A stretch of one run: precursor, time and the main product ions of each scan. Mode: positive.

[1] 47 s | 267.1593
abundant, over 25%	267.156
less abundant, 5 to 25%	126.054, 139.036, 141.095, 163.112, 177.050, 196.990, 199.096, 218.093, 225.137, 239.049, 249.149, 251.984, 255.048

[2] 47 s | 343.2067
abundant, over 25%	183.098
less abundant, 5 to 25%	116.982, 181.048, 181.084, 183.074, 184.101, 213.987, 225.104, 271.038, 289.027, 291.106, 300.091, 341.149, 341.255

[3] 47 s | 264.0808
abundant, over 25%	97.071, 145.066, 159.115, 167.066, 181.057, 183.062, 185.091, 190.060, 194.074, 199.130, 204.084, 224.993, 245.195, 264.080

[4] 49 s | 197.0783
abundant, over 25%	197.077
less abundant, 5 to 25%	87.045, 98.047, 116.985, 137.097, 139.079, 144.959, 150.091, 151.126, 152.078, 172.996, 178.070, 182.995, 188.062

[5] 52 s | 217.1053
abundant, over 25%	144.079, 201.073, 201.111, 217.104
less abundant, 5 to 25%	97.063, 129.062, 141.091, 165.088, 175.938, 180.105, 183.106, 196.056, 199.096, 207.064

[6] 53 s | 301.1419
abundant, over 25%	169.049, 301.138
less abundant, 5 to 25%	121.068, 125.096, 155.049, 157.090, 211.107, 227.107, 256.151, 256.979, 259.051, 260.958, 267.086, 270.044

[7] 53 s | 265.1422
abundant, over 25%	91.039, 95.085, 105.055, 109.098, 121.101, 136.076, 183.027, 265.142
less abundant, 5 to 25%	175.111, 183.103, 224.100, 229.133, 236.984, 246.120

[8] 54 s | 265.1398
abundant, over 25%	149.095, 265.139
less abundant, 5 to 25%	98.984, 145.102, 153.060, 165.091, 184.064, 187.008, 189.129, 194.079, 199.905, 244.091, 249.161, 258.050

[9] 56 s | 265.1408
abundant, over 25%	107.082, 157.100, 163.081, 183.105, 187.097, 191.039, 194.071, 203.153, 210.097, 225.120, 234.071, 249.148, 249.996, 265.141

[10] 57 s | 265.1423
abundant, over 25%	206.079, 265.142
less abundant, 5 to 25%	111.083, 122.072, 136.082, 155.066, 158.081, 182.984, 187.029, 209.117, 211.061, 220.129, 231.140, 237.241

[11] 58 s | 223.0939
abundant, over 25%	223.095
less abundant, 5 to 25%	109.029, 123.078, 123.118, 145.051, 147.024, 154.055, 177.051, 178.136, 183.095, 184.110, 187.089, 200.029, 207.137

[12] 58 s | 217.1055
abundant, over 25%	183.104, 217.105
less abundant, 5 to 25%	96.989, 111.046, 125.098, 127.078, 135.081, 139.073, 154.989, 159.065, 195.100, 201.107, 204.078, 211.064

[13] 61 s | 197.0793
abundant, over 25%	84.088, 171.023, 181.083, 197.080
less abundant, 5 to 25%	95.046, 129.060, 136.079, 144.960, 151.118, 165.065, 179.034, 179.109, 181.152, 193.128

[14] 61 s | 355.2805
abundant, over 25%	183.097, 197.077, 355.282
less abundant, 5 to 25%	139.116, 181.059, 191.039, 195.094, 199.085, 211.113, 225.181, 229.112, 255.232, 277.193, 337.154

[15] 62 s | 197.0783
abundant, over 25%	99.043, 100.051, 108.091, 126.105, 126.948, 135.086, 135.121, 140.043, 152.051, 153.092, 168.108, 179.100, 181.089, 197.079

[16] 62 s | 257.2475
abundant, over 25%	97.067, 101.086, 103.078, 138.039, 139.078, 199.065, 238.131, 241.146, 257.245
less abundant, 5 to 25%	140.025, 165.042, 170.073, 181.046, 202.132

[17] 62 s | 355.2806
abundant, over 25%	183.061, 183.100, 197.076, 355.280
less abundant, 5 to 25%	97.063, 167.146, 184.067, 184.102, 197.051, 223.029, 251.120, 284.117, 319.161, 331.220

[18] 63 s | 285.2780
abundant, over 25%	85.101, 114.091, 123.080, 135.040, 141.960, 171.070, 201.993, 225.113, 228.132, 243.101, 243.234, 257.033, 263.082, 267.162

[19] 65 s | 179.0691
abundant, over 25%	105.017, 109.066, 127.037, 131.053, 137.055, 137.095, 143.106, 157.045, 158.054, 159.049, 163.036, 179.068
less abundant, 5 to 25%	139.961, 142.095

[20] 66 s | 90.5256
abundant, over 25%	78.779, 90.524

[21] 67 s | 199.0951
abundant, over 25%	181.086, 181.123, 199.096
less abundant, 5 to 25%	113.093, 133.047, 141.055, 152.080, 152.107, 159.062, 163.078, 175.019, 176.051, 182.092, 191.039

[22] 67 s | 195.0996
abundant, over 25%	109.102, 109.961, 116.077, 117.040, 125.064, 136.073, 152.974, 153.051, 155.108, 172.993, 173.083, 177.058, 179.114, 195.097

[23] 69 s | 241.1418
abundant, over 25%	84.055, 99.041, 119.088, 124.081, 135.084, 154.999, 165.170, 181.083, 183.097, 205.124, 207.134, 223.166, 225.106, 228.072

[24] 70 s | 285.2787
abundant, over 25%	85.068, 109.104, 149.133, 153.054, 157.085, 161.064, 194.972, 201.093, 210.974, 250.235, 263.082, 266.154, 267.170, 285.276

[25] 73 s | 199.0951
abundant, over 25%	77.038, 99.043, 123.080, 125.100, 127.109, 135.083, 141.090, 153.091, 155.074, 157.018, 163.077, 181.086, 181.122, 199.097

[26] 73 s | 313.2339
abundant, over 25%	91.056, 106.075, 127.156, 129.001, 141.858, 153.054, 165.088, 183.065, 183.100, 199.098, 241.112, 276.204, 311.141, 313.232

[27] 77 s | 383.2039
abundant, over 25%	183.099, 209.076, 223.092, 225.109, 251.063
less abundant, 5 to 25%	110.034, 173.075, 183.011, 221.081, 226.117, 258.092, 263.056, 294.092, 331.104

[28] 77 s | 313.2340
abundant, over 25%	91.054, 95.089, 149.060, 153.053, 157.079, 163.072, 181.118, 183.097, 184.113, 201.096, 211.072, 219.063, 311.237, 313.237

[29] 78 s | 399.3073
abundant, over 25%	171.107, 183.100, 199.071, 204.075, 213.084, 225.108, 226.074, 239.089, 240.018, 299.157, 399.307
less abundant, 5 to 25%	181.085, 233.111, 237.119

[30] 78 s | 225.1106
abundant, over 25%	149.098, 207.137, 225.110
less abundant, 5 to 25%	99.048, 123.087, 125.096, 127.110, 133.100, 139.077, 159.956, 166.060, 178.059, 192.085, 209.156

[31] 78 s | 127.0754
abundant, over 25%	127.074
less abundant, 5 to 25%	81.072, 87.017, 97.032, 99.082, 109.027, 110.007, 110.067, 124.024

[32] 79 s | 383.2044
abundant, over 25%	181.079, 183.100, 195.062, 197.029, 203.050, 209.079, 223.096, 225.109, 226.113, 253.112, 301.923, 336.119, 381.193
less abundant, 5 to 25%	164.078

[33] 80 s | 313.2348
abundant, over 25%	91.058, 105.072, 109.064, 135.121, 150.031, 151.057, 165.073, 169.045, 181.080, 183.096, 214.055, 241.035, 290.052, 313.237

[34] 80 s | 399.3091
abundant, over 25%	181.087, 239.088, 399.306
less abundant, 5 to 25%	169.022, 183.099, 197.079, 199.070, 225.112, 239.139, 241.102, 241.135, 249.080, 299.162, 308.106

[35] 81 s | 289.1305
abundant, over 25%	99.119, 109.114, 125.098, 149.022, 158.997, 173.055, 190.043, 211.130, 230.080, 230.119, 233.066, 289.130
less abundant, 5 to 25%	129.052, 181.056

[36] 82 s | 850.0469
abundant, over 25%	246.919, 285.026, 354.077, 431.510, 451.927, 502.552, 511.109, 543.958, 589.192, 612.055, 647.554, 652.120, 808.001, 850.052

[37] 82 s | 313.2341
abundant, over 25%	113.136, 115.074, 127.150, 181.082, 183.099, 210.068, 240.123, 313.233
less abundant, 5 to 25%	99.041, 123.083, 155.066, 216.040, 247.911, 297.158

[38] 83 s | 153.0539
abundant, over 25%	79.056, 94.043, 100.992, 109.066, 109.102, 110.042, 111.974, 113.962, 118.045, 125.056, 129.035, 130.975, 136.038, 153.053

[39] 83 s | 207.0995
abundant, over 25%	91.031, 123.083, 125.096, 127.076, 149.097, 151.028, 167.065, 176.084, 185.094, 187.147, 188.089, 195.114, 196.104, 207.102

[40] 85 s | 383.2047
abundant, over 25%	183.098, 184.102, 209.076, 211.090, 223.094, 225.074, 225.108, 294.102
less abundant, 5 to 25%	183.036, 199.099, 231.094, 254.104, 278.084, 381.181

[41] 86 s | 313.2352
abundant, over 25%	143.102, 149.030, 150.128, 161.072, 180.025, 183.102, 197.118, 206.068, 215.062, 313.233
less abundant, 5 to 25%	183.071, 239.239, 294.996, 297.147

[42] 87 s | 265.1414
abundant, over 25%	153.050, 265.138
less abundant, 5 to 25%	99.046, 107.089, 123.083, 149.099, 187.119, 191.107, 194.126, 203.085, 207.143, 225.068, 231.134, 237.095

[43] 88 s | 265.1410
abundant, over 25%	265.139
less abundant, 5 to 25%	85.032, 99.117, 107.070, 111.121, 121.062, 136.073, 177.127, 192.096, 193.081, 201.070, 205.048, 207.061, 231.135

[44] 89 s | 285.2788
abundant, over 25%	116.064, 121.027, 149.097, 157.994, 171.075, 191.144, 200.037, 204.098, 225.111, 254.061, 267.156, 267.193, 283.153, 285.283

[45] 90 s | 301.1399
abundant, over 25%	100.077, 101.056, 127.978, 141.052, 147.048, 160.057, 199.060, 208.082, 213.081, 222.131, 233.135, 259.115, 267.153, 301.144

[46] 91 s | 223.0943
abundant, over 25%	223.097
less abundant, 5 to 25%	137.962, 140.086, 159.969, 165.127, 183.097, 184.110, 187.070, 193.045, 195.080, 199.077, 202.086, 204.081, 206.098

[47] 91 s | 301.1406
abundant, over 25%	136.997, 139.040, 207.060, 222.134, 236.122, 255.083, 265.151, 283.146, 299.143, 301.145
less abundant, 5 to 25%	102.089, 183.095, 225.157, 277.107

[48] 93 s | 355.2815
abundant, over 25%	183.100, 355.280
less abundant, 5 to 25%	104.108, 143.033, 181.081, 184.108, 197.077, 223.131, 227.122, 234.104, 238.158, 307.012, 336.064, 337.078

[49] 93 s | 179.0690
abundant, over 25%	98.068, 113.960, 121.062, 136.084, 139.980, 142.091, 144.064, 150.094, 161.054, 162.088, 163.078, 166.073, 167.087, 179.071

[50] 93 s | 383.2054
abundant, over 25%	123.083, 181.085, 182.120, 183.097, 208.016, 209.077, 209.116, 211.095, 221.074, 223.095, 224.100, 268.039, 277.011, 281.072

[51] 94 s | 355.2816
abundant, over 25%	183.100, 355.281
less abundant, 5 to 25%	143.103, 157.128, 167.100, 183.057, 186.074, 197.076, 197.116, 238.066, 240.104, 241.078, 309.035, 315.085

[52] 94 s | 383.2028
abundant, over 25%	181.084, 183.099, 223.096, 225.111
less abundant, 5 to 25%	95.083, 115.053, 185.106, 209.074, 221.083, 224.097, 226.110, 253.047, 314.215, 353.165

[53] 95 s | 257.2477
abundant, over 25%	197.076, 257.245
less abundant, 5 to 25%	86.069, 99.081, 124.119, 137.142, 163.115, 180.092, 192.066, 217.117, 221.114, 223.128, 239.104, 239.129

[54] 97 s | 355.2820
abundant, over 25%	183.102, 355.283
less abundant, 5 to 25%	99.083, 116.070, 161.105, 195.059, 195.096, 197.076, 207.002, 225.109, 249.095, 268.084, 313.310, 330.020

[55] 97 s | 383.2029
abundant, over 25%	183.097, 184.101, 204.072, 209.124, 211.048, 223.093, 225.108, 247.113, 255.038
less abundant, 5 to 25%	181.086, 185.045, 195.033, 211.097, 245.072

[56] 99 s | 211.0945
abundant, over 25%	100.087, 109.083, 123.118, 133.084, 133.102, 146.035, 155.096, 167.071, 171.088, 178.063, 192.101, 194.124, 195.097, 195.122

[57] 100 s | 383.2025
abundant, over 25%	183.099, 223.095, 224.093, 225.108
less abundant, 5 to 25%	111.083, 197.127, 207.105, 221.080, 224.126, 243.063, 251.161, 265.098, 330.128, 381.144

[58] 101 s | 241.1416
abundant, over 25%	101.062, 135.119, 137.094, 139.041, 139.113, 153.087, 172.097, 183.099, 207.100, 223.021, 223.143, 229.130, 232.084, 241.140

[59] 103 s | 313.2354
abundant, over 25%	91.053, 94.064, 99.113, 113.131, 114.091, 125.098, 149.025, 157.085, 160.085, 213.076, 217.099, 226.062, 311.175, 313.234

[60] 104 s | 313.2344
abundant, over 25%	114.062, 149.061, 165.096, 183.099, 192.063, 197.113, 205.099, 225.035, 268.967, 276.112, 279.229, 289.049, 293.077, 313.235

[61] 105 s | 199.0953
abundant, over 25%	85.065, 97.063, 118.043, 127.076, 128.952, 139.074, 146.064, 163.074, 183.084, 183.111, 183.151, 199.094
less abundant, 5 to 25%	139.109, 140.043

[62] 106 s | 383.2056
abundant, over 25%	183.099, 209.084, 223.093, 225.114
less abundant, 5 to 25%	109.069, 167.148, 171.114, 196.070, 197.124, 209.119, 215.045, 216.081, 221.134, 224.104

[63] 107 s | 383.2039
abundant, over 25%	183.100, 184.102, 223.095, 225.109
less abundant, 5 to 25%	163.112, 171.138, 197.082, 202.081, 213.102, 221.077, 223.134, 225.070, 229.091, 296.206

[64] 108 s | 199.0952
abundant, over 25%	124.051, 135.078, 140.984, 151.050, 178.078, 180.090, 181.087, 183.102, 199.097
less abundant, 5 to 25%	109.029, 156.074, 163.078, 178.048, 181.118

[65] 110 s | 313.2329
abundant, over 25%	183.099, 313.234
less abundant, 5 to 25%	129.019, 159.078, 177.095, 186.022, 193.075, 199.094, 205.085, 221.074, 234.122, 261.032, 295.130, 301.112

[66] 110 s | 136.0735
abundant, over 25%	89.058, 109.064, 136.072
less abundant, 5 to 25%	125.038, 126.036

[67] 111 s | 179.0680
abundant, over 25%	119.056, 143.104, 160.057, 179.070
less abundant, 5 to 25%	109.066, 112.051, 118.047, 119.088, 121.018, 131.035, 137.078, 141.958, 143.088, 151.079

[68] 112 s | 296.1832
abundant, over 25%	183.098, 239.234, 272.923
less abundant, 5 to 25%	103.042, 104.106, 123.082, 124.053, 141.088, 168.070, 177.172, 209.032, 216.093, 239.033, 263.111

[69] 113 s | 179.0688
abundant, over 25%	97.096, 101.092, 103.038, 118.047, 132.001, 132.079, 137.055, 143.100, 144.970, 145.035, 160.075, 161.057, 171.086, 179.071

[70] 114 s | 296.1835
abundant, over 25%	136.075, 169.138, 171.060, 183.099, 184.103, 215.099, 237.116, 257.247, 267.044, 277.140, 279.229
less abundant, 5 to 25%	99.117, 181.085, 209.122

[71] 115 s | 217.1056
abundant, over 25%	99.083, 111.050, 144.080, 155.071, 159.103, 167.061, 171.008, 171.062, 173.082, 183.100, 194.942, 199.100, 206.091, 217.102

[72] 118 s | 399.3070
abundant, over 25%	101.097, 158.085, 183.097, 210.089, 218.145, 221.080, 225.108, 239.123, 240.083, 247.085, 300.164, 358.140, 397.221, 399.308

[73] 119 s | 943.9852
abundant, over 25%	353.030, 357.038, 365.111, 449.504, 538.025, 613.138, 674.173, 677.864, 680.470, 943.981
less abundant, 5 to 25%	275.990, 332.970, 355.054, 366.103

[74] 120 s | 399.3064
abundant, over 25%	197.079, 213.113, 239.088, 241.140, 299.161, 399.308
less abundant, 5 to 25%	171.086, 183.099, 199.070, 207.097, 239.121, 247.091, 269.046, 341.123

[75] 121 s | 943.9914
abundant, over 25%	204.058, 238.987, 247.933, 327.004, 341.160, 403.933, 463.200, 474.868, 511.064, 512.895, 543.193, 643.004, 777.476, 943.987

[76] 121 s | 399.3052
abundant, over 25%	199.073, 240.083, 399.308
less abundant, 5 to 25%	183.102, 184.070, 215.036, 222.081, 232.040, 239.002, 239.090, 272.074, 272.142, 277.114, 299.170

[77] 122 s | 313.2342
abundant, over 25%	127.114, 140.991, 149.060, 163.107, 167.087, 167.138, 181.085, 199.094, 217.111, 227.068, 249.067, 286.092, 293.281, 313.236

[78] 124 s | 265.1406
abundant, over 25%	125.062, 125.093, 265.139
less abundant, 5 to 25%	99.041, 112.089, 113.136, 115.074, 145.073, 149.094, 178.062, 201.060, 224.138, 225.110, 241.038

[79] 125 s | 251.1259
abundant, over 25%	251.128
less abundant, 5 to 25%	97.065, 109.062, 115.094, 123.080, 161.039, 162.098, 167.022, 173.099, 183.044, 191.144, 211.098, 233.153, 235.176

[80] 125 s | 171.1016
abundant, over 25%	93.070, 95.048, 111.039, 116.032, 122.042, 125.093, 126.105, 135.106, 136.979, 137.100, 153.056, 153.092, 155.106, 171.099

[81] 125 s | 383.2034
abundant, over 25%	149.022, 183.100, 184.101, 211.117, 212.102, 213.119, 219.022, 223.027, 223.095, 224.127, 225.112, 226.107, 325.080, 332.017

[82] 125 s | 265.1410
abundant, over 25%	95.086, 129.067, 133.070, 195.103, 205.142, 209.035, 209.112, 215.077, 223.047, 235.033, 248.083, 249.151, 263.134, 265.139

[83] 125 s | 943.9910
abundant, over 25%	129.053, 163.072, 280.090, 365.118, 439.879, 451.053, 486.066, 664.140, 833.592, 897.311, 944.000
less abundant, 5 to 25%	351.433, 476.528, 706.567

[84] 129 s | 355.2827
abundant, over 25%	355.281
less abundant, 5 to 25%	142.098, 172.075, 179.119, 181.083, 182.087, 183.101, 184.105, 195.065, 241.131, 242.030, 313.178, 315.090, 332.035

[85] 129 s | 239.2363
abundant, over 25%	99.041, 123.116, 127.076, 135.124, 146.107, 163.117, 181.000, 181.082, 182.018, 193.158, 199.007, 202.123, 222.039, 223.128

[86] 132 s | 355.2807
abundant, over 25%	183.098, 197.076, 355.281
less abundant, 5 to 25%	125.100, 127.073, 134.081, 173.049, 181.084, 195.099, 199.089, 210.080, 213.073, 223.093, 338.166

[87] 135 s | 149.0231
abundant, over 25%	132.006, 149.024
less abundant, 5 to 25%	107.045, 121.025, 124.978, 130.971, 131.062, 132.093, 134.014, 137.997, 145.004, 145.061

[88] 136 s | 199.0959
abundant, over 25%	93.072, 95.048, 105.070, 107.084, 109.068, 137.020, 140.044, 170.086, 179.069, 181.085, 183.101, 188.026, 196.120, 199.094

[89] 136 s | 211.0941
abundant, over 25%	91.054, 99.044, 109.066, 112.047, 140.039, 147.115, 153.047, 167.070, 168.970, 174.990, 179.023, 180.113, 195.098, 211.097

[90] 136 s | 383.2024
abundant, over 25%	151.040, 181.087, 183.102, 197.080, 211.098, 222.078, 223.096, 225.109, 226.111, 246.067, 247.085, 281.009, 295.190, 324.127

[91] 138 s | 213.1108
abundant, over 25%	84.965, 95.086, 111.085, 133.099, 143.995, 153.090, 169.086, 177.127, 181.064, 185.034, 195.064, 195.101, 199.063, 213.108

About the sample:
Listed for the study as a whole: Homo sapiens, environmental samples
Mass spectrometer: maXis
Preparation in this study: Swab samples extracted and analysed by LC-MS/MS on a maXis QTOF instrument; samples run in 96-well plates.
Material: house wall surface
Title: Amazon skin and environmental samples
Keywords: Amazon, skin, environment
